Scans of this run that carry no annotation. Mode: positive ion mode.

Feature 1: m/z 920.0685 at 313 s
110.0723   199;
115.0875   167;
169.1346   152;
183.1489   396;
197.1279   139;
198.1251   222;
211.1420   500;
226.1171   999;
233.1291   137;
243.1460   149;
245.1281   180;
261.1229   264;
309.1507   143;
339.2041   140;
354.1757   231;
355.1820   138;
436.2538   222;
454.2458   136;
507.2230   149;
622.3806   162;
624.3865   136;
697.3643   169

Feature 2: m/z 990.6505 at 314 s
101.0721   135;
115.0861   166;
129.1037   205;
169.0994   133;
169.1316   241;
181.0978   144;
183.1486   588;
198.1207   135;
211.1439   475;
226.1194   999;
226.1574   156;
227.1229   213;
240.0991   132;
261.1223   141;
323.1739   163;
339.1989   146;
340.1651   184;
354.1789   236;
410.2412   243;
436.2569   332;
453.2424   212;
533.3057   138

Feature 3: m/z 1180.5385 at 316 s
183.1487   106;
198.1278   135;
211.1406   245;
226.1179   999;
268.1661   146;
298.1830   120;
323.1708   169;
340.1699   157;
354.1820   155;
356.1952   103;
367.2347   149;
410.2333   226;
422.2383   131;
436.2544   338;
453.2487   160;
480.3204   107;
598.3024   140;
712.3982   182;
889.5555   120;
911.5103   109;
1059.6254   105;
1143.6313   199

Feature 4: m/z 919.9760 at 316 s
119.0486   120;
169.1360   196;
183.1503   344;
185.0905   155;
197.1297   239;
198.1234   193;
211.1453   403;
226.1181   999;
226.1547   248;
227.0998   168;
245.1327   157;
318.1436   196;
323.1716   191;
354.1758   151;
436.2511   140;
448.2267   161;
453.2393   185;
486.2318   121;
507.2198   181;
624.3824   142;
629.3294   135;
777.1124   121

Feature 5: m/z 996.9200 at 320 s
110.0740   123;
129.1012   145;
169.1370   172;
183.1478   397;
197.1282   197;
198.1232   272;
211.1461   231;
226.1175   999;
245.1284   109;
268.1645   160;
323.1693   218;
327.1698   151;
354.1750   134;
367.2332   143;
388.1639   108;
436.2560   207;
511.2846   127;
598.3013   134;
624.3690   133;
697.3624   105;
862.4693   131;
889.5613   123

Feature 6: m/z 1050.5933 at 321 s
101.0741   133;
169.0986   120;
183.1484   430;
207.1105   135;
211.1452   334;
226.1182   999;
226.1542   152;
268.1623   110;
323.1740   126;
339.1965   129;
340.1829   151;
354.1711   104;
405.2219   107;
410.2401   175;
436.2552   233;
465.2155   106;
473.2374   127;
480.3234   107;
565.3234   132;
566.3349   121;
578.3034   106;
873.5503   128

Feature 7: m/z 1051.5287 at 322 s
115.0881   156;
136.0781   174;
169.1347   300;
183.1473   690;
198.1254   256;
199.1070   259;
211.1409   232;
226.1185   999;
268.1646   443;
298.1761   216;
309.1540   196;
318.1448   215;
323.1692   272;
340.1680   213;
354.1708   236;
356.1918   249;
410.2451   215;
436.2539   450;
453.2454   459;
598.3006   154;
624.3761   203;
933.5065   177

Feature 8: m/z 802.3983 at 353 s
133.1047   55;
141.0380   55;
167.1119   51;
188.0999   101;
220.0352   398;
228.9878   53;
250.0383   49;
268.0593   130;
286.0736   71;
304.0789   66;
319.1697   51;
337.2750   999;
338.2773   452;
377.9725   57;
448.1253   51;
454.0412   50;
556.3053   227;
556.8806   57;
586.3188   67;
604.3448   50;
618.7917   66;
622.0217   49

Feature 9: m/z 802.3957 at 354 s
104.1226   72;
105.0317   69;
122.0590   63;
129.1010   63;
184.0728   57;
220.0407   171;
250.0430   94;
265.0364   70;
282.9566   58;
337.2698   999;
338.2708   143;
340.0137   58;
343.9672   63;
437.2019   60;
438.3379   56;
462.9998   68;
517.9594   75;
535.0712   63;
556.2992   66;
558.3000   72;
586.3599   57;
681.8110   80

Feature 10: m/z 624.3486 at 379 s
540.0049   124;
558.0167   57;
622.0280   999

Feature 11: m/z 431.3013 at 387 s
95.0870   78;
112.0280   238;
115.0758   73;
131.0024   406;
149.0117   555;
167.0220   611;
183.1724   84;
203.1112   438;
223.0480   919;
239.1316   256;
257.1410   292;
257.2094   163;
275.1526   980;
276.1568   120;
293.1627   563;
294.1929   407;
294.6981   146;
311.1750   71;
331.1783   663;
332.1827   143;
349.1889   999;
350.1901   201

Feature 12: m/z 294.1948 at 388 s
98.0231   41;
98.9762   75;
112.9926   55;
116.9885   60;
123.1213   44;
131.0025   280;
137.0123   55;
149.0118   364;
167.0222   670;
185.0339   65;
223.0481   233;
239.1312   299;
240.1321   47;
257.1441   341;
257.2107   79;
275.1523   999;
276.1561   173

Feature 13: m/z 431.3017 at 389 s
95.0864   78;
112.0298   128;
131.0026   377;
149.0120   267;
167.0225   585;
183.1716   84;
203.1108   321;
223.0496   999;
224.0500   70;
239.1323   115;
257.1428   278;
257.2119   105;
258.1473   82;
275.1531   825;
276.1576   69;
293.1628   359;
294.1658   98;
294.1929   310;
331.1776   650;
332.1801   88;
349.1903   528;
350.1978   196

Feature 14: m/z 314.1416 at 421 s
105.0381   235;
135.1179   61;
145.0784   57;
149.0043   55;
149.0613   268;
183.9046   61;
219.1724   85;
225.1170   63;
239.1330   130;
243.1443   61;
255.2221   57;
256.9426   56;
257.1425   188;
271.1061   57;
275.1533   999;
275.2711   64;
279.1517   81;
290.8209   56;
291.1195   79;
293.1638   395;
294.1598   113;
311.1999   61

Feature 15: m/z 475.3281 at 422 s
172.0000   42;
177.9742   40;
217.1252   42;
239.1352   149;
257.1423   329;
275.1519   999;
276.1574   62;
293.1652   263;
311.1693   107

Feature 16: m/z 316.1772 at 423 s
81.0666   63;
84.9612   58;
105.0345   229;
110.9844   58;
145.9907   59;
147.1222   56;
149.0589   267;
150.0611   79;
153.0205   57;
195.1354   54;
208.0866   58;
227.0326   55;
239.1331   295;
251.0720   55;
257.1404   170;
271.0933   70;
275.1524   999;
276.1582   277;
293.1263   79;
293.1624   620;
294.1624   169;
311.1858   123

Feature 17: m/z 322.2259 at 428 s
95.0875   56;
112.0282   228;
116.9912   53;
121.0978   49;
131.0023   143;
132.0089   108;
133.0193   74;
149.0137   181;
167.0248   231;
171.0126   68;
171.1107   75;
185.0367   87;
212.9615   51;
223.0484   373;
251.1157   64;
267.1565   78;
271.1090   61;
274.9828   48;
285.1762   234;
303.1845   999;
304.1811   62;
305.1887   73

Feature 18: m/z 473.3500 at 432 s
95.0868   58;
112.0273   161;
131.0005   152;
149.0127   188;
167.0223   386;
185.0328   58;
211.2081   65;
217.1257   370;
223.0499   691;
226.1319   74;
267.1624   150;
285.1789   199;
285.2410   122;
303.1848   999;
304.1896   123;
321.1944   216;
322.2276   210;
322.7301   159;
359.2116   586;
360.2194   61;
377.2238   448;
378.2187   73

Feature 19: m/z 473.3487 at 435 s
95.0867   112;
112.0304   181;
131.0031   264;
149.0119   270;
167.0227   545;
217.1258   585;
223.0487   900;
224.0529   112;
267.1636   299;
268.1743   159;
285.1731   323;
285.2429   202;
286.1736   110;
303.1837   999;
304.1872   196;
321.1939   390;
322.2254   886;
322.7257   237;
359.2113   732;
360.2115   107;
377.2219   821;
378.2238   108

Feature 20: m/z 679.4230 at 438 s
267.1685   153;
285.1727   264;
303.1837   999;
303.2362   53;
304.1892   127;
305.1906   92;
321.1952   218;
322.1970   65;
335.1887   71;
341.2011   245;
359.2115   363;
360.2179   104;
375.2504   621;
376.2535   158;
377.1709   75;
377.2209   154;
377.2513   92;
379.1826   53;
395.1895   96;
551.3975   74;
569.4156   260;
587.4231   85

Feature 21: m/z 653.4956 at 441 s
194.1140   76;
285.2413   44;
303.1888   66;
325.2364   999;
326.2386   151;
327.1580   46;
335.2370   41;
337.1033   139;
342.1639   40;
351.2494   711;
352.2555   113

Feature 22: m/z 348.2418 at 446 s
97.1016   52;
121.1025   246;
130.9972   102;
135.1211   88;
149.0163   100;
167.0234   301;
176.0112   53;
194.0713   76;
205.0043   69;
219.2127   116;
223.0516   73;
227.0666   49;
227.1035   77;
274.1102   48;
287.9552   59;
293.1854   277;
294.1801   52;
311.1882   503;
311.2570   119;
312.1926   82;
329.2016   999;
330.2056   178

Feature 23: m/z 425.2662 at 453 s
122.9765   71;
148.9380   66;
161.1464   65;
187.9516   73;
205.9836   64;
216.9824   73;
219.0767   64;
264.2687   134;
280.9719   61;
281.1329   170;
306.6894   66;
313.1000   61;
319.2010   75;
355.2390   62;
365.1162   107;
365.1911   88;
369.1853   64;
376.7756   83;
383.2616   64;
395.2341   70;
405.1654   63;
425.2667   999

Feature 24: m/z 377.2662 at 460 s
81.0719   54;
95.0879   52;
109.1040   53;
121.1016   79;
135.1139   66;
143.0910   47;
148.1319   58;
149.0126   67;
167.0230   183;
169.0260   47;
224.0553   51;
276.2614   49;
319.1934   55;
320.2003   120;
335.1965   87;
337.2031   296;
338.2061   101;
339.2022   67;
341.1972   87;
355.2155   51;
356.2191   57;
377.2642   999

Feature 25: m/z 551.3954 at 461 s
109.1030   92;
131.0026   127;
149.0177   103;
161.1381   81;
167.0240   224;
195.0941   66;
197.1201   402;
206.1211   133;
223.0525   178;
243.1407   174;
263.2348   72;
307.1583   73;
319.1964   539;
337.2039   896;
338.2083   71;
338.2797   66;
339.2324   72;
355.2198   259;
374.2549   999;
374.7536   221;
375.2556   97;
393.2325   211

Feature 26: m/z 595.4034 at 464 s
317.1778   806;
318.1824   110;
335.1898   999;
336.1920   228

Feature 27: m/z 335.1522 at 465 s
131.0015   229;
140.9866   288;
142.9821   234;
149.0072   152;
149.0588   156;
153.9915   160;
158.9946   182;
165.0001   149;
169.0113   170;
171.0007   181;
171.0303   146;
173.9988   139;
174.9915   261;
185.0117   239;
189.0048   266;
205.0502   126;
221.0678   122;
278.0980   122;
279.0910   174;
317.1780   999;
318.1843   292;
333.1553   259

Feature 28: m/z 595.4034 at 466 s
317.1786   761;
318.1833   115;
335.1895   999;
336.1947   206;
353.2021   64

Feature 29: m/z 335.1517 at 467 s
130.9992   133;
140.9862   260;
149.0132   119;
149.0578   139;
150.9850   111;
155.0019   111;
158.9978   130;
165.0020   124;
167.0034   133;
168.9821   94;
170.9989   131;
174.9920   207;
175.9977   116;
185.0099   146;
189.0096   284;
191.0016   153;
197.0083   101;
204.0431   99;
205.0122   138;
317.1794   999;
318.1811   157;
333.1483   142

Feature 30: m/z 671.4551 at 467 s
317.1786   816;
318.1819   238;
319.2007   48;
335.1877   999;
336.1947   196;
337.2049   425;
338.2104   139;
353.1965   52;
355.2198   209;
668.4055   46;
671.4548   51

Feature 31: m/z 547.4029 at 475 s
293.1807   202;
311.1895   999;
312.1951   127;
313.2210   57;
329.2007   704;
330.2035   140;
331.2297   43

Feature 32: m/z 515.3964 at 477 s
85.1060   63;
111.1146   62;
112.0275   300;
131.0020   262;
137.1344   78;
149.0147   150;
167.0231   242;
191.0312   61;
223.0489   665;
225.0535   60;
231.1426   501;
295.1959   186;
313.2056   418;
313.2707   158;
331.2169   999;
332.2177   143;
349.2302   166;
350.2532   669;
350.7628   210;
387.2445   409;
388.2448   71;
405.2515   367

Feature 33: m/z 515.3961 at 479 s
112.0284   216;
131.0024   212;
149.0121   275;
167.0239   262;
223.0505   939;
231.1430   810;
239.2367   130;
241.0630   68;
285.0285   70;
295.1939   161;
296.1974   84;
313.2063   338;
313.2671   83;
331.2158   999;
332.2186   128;
349.2216   90;
350.2582   930;
350.7629   283;
351.2540   118;
387.2447   602;
388.2503   166;
405.2546   412

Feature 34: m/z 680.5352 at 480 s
350.2567   120;
350.7586   49;
353.2661   999;
354.2696   118

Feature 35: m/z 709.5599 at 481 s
184.0740   78;
353.2660   999;
354.2704   166;
379.2817   749;
380.2845   134

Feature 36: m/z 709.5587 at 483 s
184.0723   159;
353.2665   999;
354.2691   282;
379.2817   889;
380.2886   219

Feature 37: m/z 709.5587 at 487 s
353.2668   426;
354.2689   85;
379.2821   999;
380.2856   206

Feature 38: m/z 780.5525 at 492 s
146.9818   999;
164.9935   159;
184.0742   527;
263.2407   42;
339.2887   49;
389.3121   44;
413.2205   70;
415.2144   45;
441.2407   58;
465.2462   56;
575.5037   356;
576.5070   182;
577.5037   50;
597.4870   949;
598.4900   348;
598.5549   169;
599.4960   98;
599.5624   47;
721.4780   627;
722.4785   337;
723.4792   105;
780.5507   694

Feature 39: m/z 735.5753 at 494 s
184.0735   672;
185.0780   51;
379.2821   999;
380.2858   221

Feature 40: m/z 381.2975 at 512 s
130.9997   343;
143.0017   221;
149.0096   144;
153.0221   199;
157.0171   217;
161.0096   261;
167.0378   169;
170.9949   391;
171.0321   171;
172.9890   162;
174.9898   657;
176.9868   162;
181.0514   157;
185.0101   549;
185.0446   133;
187.0063   266;
189.0056   999;
191.0026   262;
199.0273   303;
201.0220   150;
203.0199   377;
239.0564   132

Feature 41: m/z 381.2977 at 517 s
116.9852   120;
131.0004   271;
140.9863   218;
142.9989   206;
149.0084   133;
151.0075   109;
153.0215   167;
156.9831   143;
157.0169   130;
167.0346   205;
170.9950   255;
174.9900   402;
176.9838   148;
185.0121   491;
187.0051   137;
189.0056   999;
191.0009   186;
195.0689   297;
199.0283   152;
203.0218   272;
205.0162   128;
381.2997   185

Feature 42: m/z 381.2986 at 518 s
116.9841   157;
131.0006   350;
143.0006   307;
149.0101   285;
153.0189   167;
157.0156   228;
161.0099   225;
165.0165   156;
167.0379   265;
170.9959   427;
171.0331   179;
174.9907   533;
176.9848   260;
185.0104   511;
187.0058   272;
189.0064   999;
199.0273   237;
203.0219   337;
205.0206   161;
217.0381   261;
337.1679   156;
381.2984   463

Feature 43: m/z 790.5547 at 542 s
184.0733   999;
185.0766   112;
603.5347   255;
604.5408   103;
605.5488   42

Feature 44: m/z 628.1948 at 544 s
167.0557   268;
223.0638   394;
224.0652   117;
225.0453   359;
226.0476   130;
267.0012   138;
267.9955   86;
281.0541   142;
285.0104   402;
299.0635   280;
300.0650   116;
341.0170   225;
355.0713   999;
356.0681   464;
357.0780   218;
359.0296   336;
360.0280   211;
371.1051   150;
372.1101   106;
373.0877   185;
429.0891   117;
445.1101   93

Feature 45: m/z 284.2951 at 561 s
98.0992   72;
98.1111   76;
116.9718   69;
128.9592   75;
135.1165   65;
139.1138   67;
145.0765   69;
161.0974   65;
172.8721   66;
182.1883   89;
189.1061   82;
195.8785   67;
199.1013   88;
202.8659   75;
210.8830   92;
212.8828   64;
215.8891   117;
228.8889   67;
246.9053   143;
256.8942   102;
281.9014   65;
284.2940   999

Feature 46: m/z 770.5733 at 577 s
135.1167   41;
175.1371   41;
184.0729   999;
185.0838   64;
268.2719   41;
332.2946   49;
341.3076   99;
363.2903   40;
604.5416   47;
625.5142   62;
626.5188   88;
627.5338   145;
629.5516   483;
630.5535   352;
631.5646   97;
633.5807   42;
768.5850   48

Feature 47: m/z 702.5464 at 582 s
109.1008   137;
121.0984   72;
163.1471   91;
184.0730   584;
265.2510   100;
266.2840   169;
279.2690   187;
285.0134   112;
299.0610   85;
313.2713   117;
314.2724   64;
337.2731   532;
338.2873   87;
339.2896   999;
340.2939   294;
355.0764   201;
356.0677   75;
357.0753   68;
359.0263   125;
364.2611   353;
371.1078   74;
561.5261   78

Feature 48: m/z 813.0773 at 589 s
99.0791   52;
117.0901   54;
124.9973   56;
175.1318   142;
184.0731   999;
331.2149   46;
389.2494   162;
447.2961   282;
487.3619   66;
503.3166   78;
505.3299   94;
506.3233   48;
545.3655   54;
563.3773   159;
621.4152   125;
677.4557   66;
679.4645   62;
680.4777   46;
737.5037   50;
738.5365   46;
795.5417   100;
810.5892   51

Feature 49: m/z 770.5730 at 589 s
97.0646   45;
115.0839   56;
184.0741   999;
185.0756   85;
336.3248   46;
504.3511   41;
605.5396   44;
627.5311   243;
628.5349   88;
629.5548   631;
630.5493   116;
631.5541   96

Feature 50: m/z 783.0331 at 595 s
175.1323   56;
184.0737   999;
233.1739   53;
417.2499   41;
475.2892   51;
533.3335   45;
649.4172   83;
707.4658   58

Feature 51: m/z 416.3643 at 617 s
107.0501   47;
122.0744   45;
135.0795   79;
150.0682   223;
151.0768   999;
152.0810   149;
177.0920   44;
191.1069   282;
205.1198   47;
206.1241   43;
416.3668   255

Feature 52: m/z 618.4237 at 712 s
210.9143   183;
247.2049   286;
311.9587   232;
327.1989   223;
355.1990   216;
396.9622   274;
455.9811   368;
475.9762   328;
477.9892   833;
528.0189   237;
540.0089   999;
558.0205   223;
618.4268   286

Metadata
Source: Homo sapiens
Mass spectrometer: maXis
Material: breast milk
Method: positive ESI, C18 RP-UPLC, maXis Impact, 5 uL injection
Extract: methanol-water (4:1)
Clinical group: healthy
